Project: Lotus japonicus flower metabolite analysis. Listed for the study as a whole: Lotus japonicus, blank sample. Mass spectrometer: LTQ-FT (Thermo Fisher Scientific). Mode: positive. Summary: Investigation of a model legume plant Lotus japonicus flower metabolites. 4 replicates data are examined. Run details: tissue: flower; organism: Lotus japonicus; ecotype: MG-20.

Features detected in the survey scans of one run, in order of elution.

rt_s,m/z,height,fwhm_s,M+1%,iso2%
2834,468.318,1.5e4,10,-,-
2834,280.248,6.2e3,3,-,-
2834,1245.604,5.6e3,9,-,-
2835,522.292,1.9e4,9,26,-
2837,1119.564,2.4e4,8,58,-
2837,752.337,1.6e4,11,-,-
2837,638.209,8.2e3,6,-,-
2839,543.359,9.7e3,6,-,-
2839,1266.593,7.7e3,8,-,-
2839,496.349,4.2e3,3,-,-
2840,239.149,1.9e4,3,-,-
2840,685.270,1.4e4,8,-,-
2840,436.343,9.6e3,18,-,-
2840,1106.589,7.4e3,5,-,-
2840,425.094,6.9e3,8,-,-
2841,271.189,6.5e4,2,-,-
2841,542.355,3.4e4,11,-,-
2841,547.310,1.6e4,8,-,-
2842,680.294,1.7e4,5,-,-
2842,1265.588,1.2e4,7,-,-
2842,488.286,1.1e4,8,-,-
2842,280.248,6.8e3,5,-,-
2842,381.182,1.5e4,11,-,-
2842,505.313,1.4e4,9,-,-
2842,572.251,1.0e4,8,-,-
2842,403.163,9.4e3,9,-,-
2843,906.458,3.7e4,9,38,-
2843,889.431,1.7e4,8,-,-
2843,241.184,4.2e3,4,-,-
2845,758.385,7.0e3,6,-,-
2846,328.226,4.6e4,3,-,-
2852,451.291,5.6e4,10,25,-
2852,473.273,2.4e4,10,-,-
2853,285.210,1.7e4,5,-,-
2853,1337.649,6.1e4,13,74,-
2853,289.238,1.3e4,8,-,-
2853,943.532,9.6e3,13,-,-
2853,744.386,7.9e3,5,-,-
2854,1359.635,9.7e3,4,-,-
2854,549.214,6.7e3,5,-,-
2855,260.114,5.2e3,4,-,-
2855,854.443,3.7e4,8,40,-
2855,602.262,2.1e4,10,37,-
2855,607.216,1.4e4,8,-,-
2856,504.282,6.2e4,10,27,-
2856,859.399,6.3e3,4,-,-
2857,801.396,6.3e3,6,-,-
2858,1105.585,1.3e4,8,-,-
2859,1119.565,1.2e4,8,72,-
2860,306.266,1.4e4,3,-,-
2860,805.295,1.7e4,9,-,-
2860,280.249,9.0e3,7,-,-
2861,283.175,4.6e3,9,-,-
2861,840.333,6.1e4,11,43,-
2862,887.471,9.1e3,11,-,-
2862,526.287,6.6e3,6,-,-
2864,886.468,1.8e4,14,-,-
2864,806.299,9.7e3,6,-,-
2864,1066.498,9.4e3,5,-,-
2864,891.422,4.9e3,4,-,-
2865,900.412,2.5e4,9,43,-
2865,249.203,4.1e3,3,-,-
2868,539.307,9.6e3,8,-,-
2869,651.305,3.2e4,9,-,-
2870,764.372,7.6e3,6,-,-
2870,408.223,5.3e3,5,-,-
2871,652.309,1.3e4,7,-,-
2872,329.237,4.5e3,8,-,-
2873,517.136,7.9e3,6,-,-
2873,889.433,6.6e3,9,-,-
2873,504.282,4.7e3,3,-,-
2874,980.380,1.1e4,10,-,-
2874,280.248,4.9e3,6,-,-
2875,250.209,2.2e4,2,-,-
2875,1335.632,7.0e3,10,-,-
2875,239.149,5.5e3,6,-,-
2876,283.175,9.6e3,2,-,-
2876,649.289,2.8e4,10,35,-
2876,207.159,1.4e4,19,-,-
2876,502.266,9.1e3,13,-,-
2876,906.458,2.3e4,14,-,-
2876,388.255,9.1e3,53,-,-
2878,907.461,1.0e4,13,-,-
2878,322.295,7.8e3,24,-,-
2879,249.206,6.6e4,83,-,-
2881,280.249,5.9e3,13,-,-
2882,608.257,3.9e4,9,26,-
2884,1066.497,9.9e3,6,-,-
2884,805.294,8.3e3,7,-,-
2884,613.214,1.1e4,3,-,-
2884,860.299,1.1e4,9,-,-
2885,840.332,3.0e4,10,48,-
2885,1249.632,9.2e3,9,-,-
2885,425.093,5.6e3,4,-,-
2887,239.150,2.7e4,2,-,-
2888,682.331,1.6e4,10,-,-
2888,285.210,1.5e4,2,-,-
2888,862.432,1.2e4,9,-,-
2888,329.237,4.3e3,8,-,-
2891,567.339,1.4e4,8,-,-
2891,473.273,9.6e3,7,-,-
2891,584.366,9.4e3,10,-,-
2891,594.314,9.0e3,5,-,-
2891,907.462,9.0e3,7,-,-
2891,468.318,5.3e4,8,19,-
2891,451.291,4.1e4,9,-,-
2892,265.144,2.2e4,11,16,-
2892,574.338,7.5e3,5,-,-
2892,322.296,7.3e3,7,-,-
2893,1139.460,1.1e4,6,-,-
2893,551.263,1.6e4,7,-,-
2893,310.202,1.2e4,12,-,-
2894,282.170,2.2e4,12,-,-
2895,633.310,5.5e3,3,-,-
2896,628.356,2.6e4,10,28,-
2896,593.318,7.7e3,6,-,-
2897,758.384,1.2e4,10,-,-
2898,294.259,2.0e4,5,-,-
2899,504.282,7.4e3,9,-,-
2899,1335.636,7.0e3,9,-,-
2901,425.252,4.8e3,8,-,-
2904,420.297,5.8e3,8,-,-
2904,478.266,6.0e3,7,-,-
2904,483.222,5.0e3,6,-,-
2906,611.330,6.1e3,8,-,-
2906,283.176,4.5e3,3,-,-
2908,388.254,1.5e4,14,-,-
2908,622.346,2.1e4,9,35,-
2908,764.373,5.7e3,6,-,-
2909,306.264,4.5e3,10,-,-
2910,285.211,1.5e4,7,-,-
2910,760.363,2.2e4,11,-,-
2911,239.149,1.7e4,3,-,-
2912,932.322,2.5e4,9,45,-
2913,709.367,1.4e4,8,-,-
2913,761.368,8.2e3,4,-,-
2913,727.378,3.2e4,9,32,-
2913,207.159,1.4e4,29,-,-
2913,749.361,1.0e4,9,-,-
2914,682.331,4.5e4,9,30,-
2914,433.114,3.0e4,10,-,-
2914,436.343,9.1e3,32,-,-
2915,436.125,5.1e4,11,23,-
2915,419.098,1.0e4,8,-,-
2915,1335.633,4.7e3,6,-,-
2916,754.332,1.3e4,5,-,-
2916,665.304,9.6e3,5,-,-
2918,417.118,7.8e3,4,-,-
2919,678.299,5.6e3,6,-,-
2919,680.388,7.4e3,6,-,-
2920,538.193,1.8e4,8,-,-
2920,420.296,7.6e3,5,-,-
2922,832.400,6.1e3,3,-,-
2925,649.289,2.2e4,11,40,-
2925,666.316,1.5e4,8,-,-
2925,572.251,5.2e3,6,-,-
2925,239.149,5.1e3,9,-,-
2925,610.187,5.1e3,7,-,-
2926,964.437,5.2e3,6,-,-
2926,280.248,4.5e3,10,-,-
2927,1335.634,6.5e3,10,-,-
2928,377.338,2.5e4,11,-,-
2929,332.279,5.3e4,2,-,-
2930,932.323,1.5e4,11,-,-
2930,354.262,1.2e4,10,-,-
2930,1249.634,6.6e3,9,-,-
2931,933.325,7.5e3,9,-,-
2932,978.454,5.5e3,5,-,-
2933,256.175,4.5e4,3,-,-
2933,758.296,7.0e3,12,-,-
2933,1250.635,4.7e3,3,-,-
2934,735.310,2.1e4,11,-,-
2935,280.249,4.2e3,3,-,-
2936,577.157,2.4e4,18,-,-
2936,757.293,1.4e4,13,-,-
2936,1133.543,1.4e4,9,54,-
2936,538.193,1.0e4,10,-,-
2936,753.314,5.5e3,3,-,-
2936,317.066,3.9e4,13,-,-
2937,329.237,4.6e3,9,-,-
2938,416.286,4.7e3,6,-,-
2938,1205.564,6.8e3,4,-,-
2939,1335.633,9.6e3,18,-,-
2939,578.160,7.7e3,14,-,-
2940,502.266,2.6e4,20,34,-
2941,707.363,1.5e4,8,-,-
2941,710.400,4.3e3,6,-,-
2943,744.404,1.1e4,8,-,-
2944,256.176,5.1e4,3,-,-
2946,294.259,2.0e4,7,-,-
2946,993.465,5.9e3,3,-,-
2947,602.262,8.3e3,6,-,-
2948,323.124,6.3e3,3,-,-
2949,509.237,1.9e4,7,-,-
2949,504.268,8.8e3,3,-,-
2949,610.186,4.2e3,4,-,-
2951,256.175,4.3e4,2,-,-
2952,991.369,1.2e4,10,-,-
2952,1152.497,9.3e3,6,-,-
2953,991.322,1.5e4,2,-,-
2953,862.432,7.0e3,6,-,-
2954,969.387,1.6e4,8,-,-
2954,1335.638,8.0e3,2,-,-
2955,1110.388,9.2e3,4,-,-
2956,898.398,1.1e4,6,-,-
2957,679.356,4.2e4,11,-,-
2959,394.208,6.2e4,11,19,-
2959,655.277,4.2e4,10,56,-
2959,634.298,4.1e4,12,24,-
2959,633.275,1.4e4,3,-,-
2959,519.281,9.5e3,8,-,-
2960,559.274,3.9e4,10,-,-
2960,742.389,3.9e4,10,41,-
2960,582.351,1.3e4,8,-,-
2960,707.352,1.2e4,7,-,-
2960,575.239,1.5e4,10,-,-
2960,1090.607,1.1e4,5,-,-
2961,679.333,5.7e3,4,-,-
2962,560.277,1.1e4,8,-,-
2962,322.295,8.1e3,10,-,-
2962,993.466,7.2e3,9,-,-
2962,436.115,4.4e3,4,-,-
2963,972.412,8.6e3,3,-,-
2963,650.321,8.2e3,12,-,-
2964,628.357,1.1e4,4,-,-
2964,758.384,1.2e4,9,-,-
2964,441.080,7.8e3,7,-,-
2965,436.125,3.8e4,11,25,-
2965,224.186,2.4e4,43,-,-
2967,978.450,6.6e3,6,-,-
2967,915.448,6.4e3,5,-,-
2969,306.265,9.1e3,3,-,-
2969,1191.590,8.4e3,8,-,-
2970,239.151,2.4e4,3,-,-
2970,436.343,8.2e3,6,-,-
2971,655.274,8.8e3,2,-,-
2971,741.295,2.2e4,8,-,-
2972,329.237,8.5e3,5,-,-
2972,384.117,3.3e4,12,-,-
2972,745.247,1.7e4,8,-,-
2972,407.193,1.7e4,10,-,-
2972,446.088,6.6e3,8,-,-
2973,740.292,6.0e4,9,-,-
2973,761.211,7.8e3,4,-,-
2974,537.292,6.0e3,5,-,-
2974,457.080,4.8e3,3,-,-
2975,680.315,2.1e4,17,-,-
2975,730.352,8.1e3,6,-,-
2975,239.149,5.3e3,3,-,-
2976,906.457,1.4e4,9,-,-
2976,655.275,1.2e4,7,-,-
2977,681.319,7.7e3,15,-,-
2977,410.203,7.4e3,9,-,-
2978,978.452,6.5e3,19,-,-
2978,285.211,1.8e4,3,-,-
2980,300.202,5.4e4,6,-,-
2982,1336.631,4.7e3,5,-,-
2982,477.139,9.0e3,10,-,-
2982,252.213,4.1e3,4,-,-
2983,600.272,2.1e4,10,45,-
2983,758.384,8.2e3,14,-,-
2985,744.404,7.6e3,9,-,-
2986,727.377,7.0e3,7,-,-
2986,964.439,6.5e3,6,-,-
2987,306.263,1.1e4,3,-,-
2988,1126.461,5.5e3,10,-,-
2990,294.259,1.9e4,5,-,-
2990,992.459,1.2e4,11,42,-
2990,329.236,5.1e3,13,-,-
2990,628.293,5.7e3,5,-,-
2990,280.248,4.9e3,13,-,-
2993,742.389,8.2e3,7,-,-
2994,710.399,8.3e3,24,-,-
2994,239.148,1.9e4,3,-,-
2994,225.187,1.7e4,3,-,-
2995,493.133,1.4e4,8,-,-
2995,504.282,1.1e4,8,-,-
2996,995.487,9.9e3,6,-,-
2997,447.129,2.1e4,8,-,-
2997,488.165,9.4e3,3,-,-
2997,436.343,8.3e3,22,-,-
2998,207.158,6.4e4,2,-,-
2998,294.259,2.0e4,5,-,-
2998,1335.633,1.4e4,7,73,-
2998,502.265,1.1e4,12,-,-
2998,322.295,7.5e3,34,-,-
2999,830.385,2.7e4,6,46,-
2999,394.208,1.8e4,5,-,-
2999,813.357,1.0e4,5,-,-
3000,260.113,6.1e3,4,-,-
3001,391.285,2.5e4,4,-,-
3028,371.103,1.1e4,21,-,-
